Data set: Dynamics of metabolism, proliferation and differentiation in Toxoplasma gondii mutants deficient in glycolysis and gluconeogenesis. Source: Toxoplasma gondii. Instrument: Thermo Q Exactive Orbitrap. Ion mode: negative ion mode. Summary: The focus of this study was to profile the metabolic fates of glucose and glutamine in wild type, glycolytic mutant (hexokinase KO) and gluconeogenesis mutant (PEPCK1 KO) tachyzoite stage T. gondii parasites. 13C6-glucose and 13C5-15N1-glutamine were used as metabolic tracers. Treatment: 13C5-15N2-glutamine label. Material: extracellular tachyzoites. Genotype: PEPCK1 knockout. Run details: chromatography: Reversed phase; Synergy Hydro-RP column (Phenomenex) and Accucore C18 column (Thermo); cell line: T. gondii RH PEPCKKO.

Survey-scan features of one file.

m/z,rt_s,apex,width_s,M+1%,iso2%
368.123,74,3.4e5,2,-,-
353.159,74,3.1e5,3,-,-
174.977,74,2.7e5,5,-,-
284.125,74,2.6e5,3,-,-
134.061,74,2.5e5,5,-,-
293.054,74,2.4e5,4,-,-
123.036,74,2.1e5,5,-,-
330.167,74,1.9e5,3,-,-
359.157,74,1.9e5,3,-,-
235.072,74,1.9e5,4,-,-
258.931,74,1.8e5,5,-,-
283.088,74,1.8e5,3,-,-
384.135,74,1.7e5,3,-,-
103.021,74,1.6e5,4,-,-
340.151,74,1.6e5,3,-,-
260.929,74,1.6e5,2,-,-
257.114,74,1.6e5,3,-,-
146.081,74,1.4e5,2,-,-
364.149,74,1.4e5,3,-,-
429.199,74,1.4e5,1,-,-
355.162,74,1.2e5,2,-,-
389.167,74,1.2e5,2,-,-
402.105,74,1.2e5,3,-,-
370.120,74,1.2e5,2,-,-
283.046,74,1.1e5,3,-,-
423.165,74,1.1e5,2,-,-
385.173,74,7.6e4,2,-,-
247.076,74,7.3e4,3,-,-
352.128,74,3.5e5,4,-,-
458.185,74,3.4e5,3,-,-
147.065,74,3.1e5,6,-,-
300.120,74,3.1e5,4,-,-
373.173,74,3.1e5,2,-,-
265.083,74,3.0e5,2,-,-
340.074,74,2.8e5,3,-,-
358.126,74,2.8e5,2,-,-
286.140,74,2.7e5,4,-,-
399.188,74,2.5e5,3,-,-
415.183,74,2.3e5,2,-,-
273.109,74,2.2e5,3,-,-
287.070,74,2.2e5,3,-,-
240.991,74,2.2e5,3,-,-
440.132,74,2.0e5,3,-,-
332.096,74,1.8e5,5,-,-
322.118,74,1.7e5,1,-,-
213.087,74,1.7e5,3,-,-
161.044,74,1.7e5,4,-,-
437.215,74,1.7e5,2,-,-
340.142,74,1.7e5,3,-,-
540.235,74,1.7e5,2,-,-
354.125,74,1.7e5,5,-,-
219.077,74,1.6e5,3,-,-
387.188,74,1.5e5,3,-,-
272.125,74,1.5e5,2,-,-
366.143,74,1.5e5,2,-,-
334.107,74,1.5e5,3,-,-
211.001,74,1.5e5,5,-,-
287.088,74,1.4e5,3,-,-
472.204,74,1.4e5,2,-,-
356.146,74,1.4e5,3,-,-
289.086,74,1.3e5,3,-,-
250.091,74,1.3e5,3,-,-
334.021,74,1.2e5,3,-,-
372.141,74,1.2e5,2,-,-
227.103,74,1.2e5,3,-,-
488.200,74,1.2e5,1,-,-
176.974,74,1.2e5,5,-,-
239.103,74,1.1e5,5,-,-
233.060,74,1.1e5,3,-,-
208.969,74,2.4e5,3,-,-
306.076,74,2.1e5,5,-,-
409.149,74,1.6e5,3,-,-
381.113,74,1.5e5,4,-,-
122.023,74,1.4e5,16,-,-
280.102,74,1.2e5,3,-,-
265.054,74,1.2e5,3,-,-
385.021,74,1.2e5,5,-,-
280.076,74,1.1e5,2,-,-
445.194,74,1.0e5,1,-,-
215.073,74,9.2e4,2,-,-
334.125,74,8.7e4,4,-,-
308.100,74,8.6e4,2,-,-
189.019,75,2.1e5,5,-,-
244.100,75,2.0e5,3,-,-
202.969,75,1.2e5,4,-,-
285.098,75,1.2e5,2,-,-
280.042,75,8.9e4,5,-,-
328.756,75,9.1e4,5,-,-
164.070,75,3.3e5,5,-,-
300.156,75,2.1e5,4,-,-
536.914,75,1.5e5,2,-,-
334.791,75,1.3e5,3,-,-
356.182,75,1.3e5,4,-,-
116.070,75,1.1e5,5,-,-
434.122,75,9.8e4,5,-,-
390.158,75,7.8e4,3,-,-
139.031,75,6.7e4,2,-,-
615.086,76,1.4e5,4,-,-
528.882,76,1.4e5,4,-,-
284.114,76,1.3e5,3,-,-
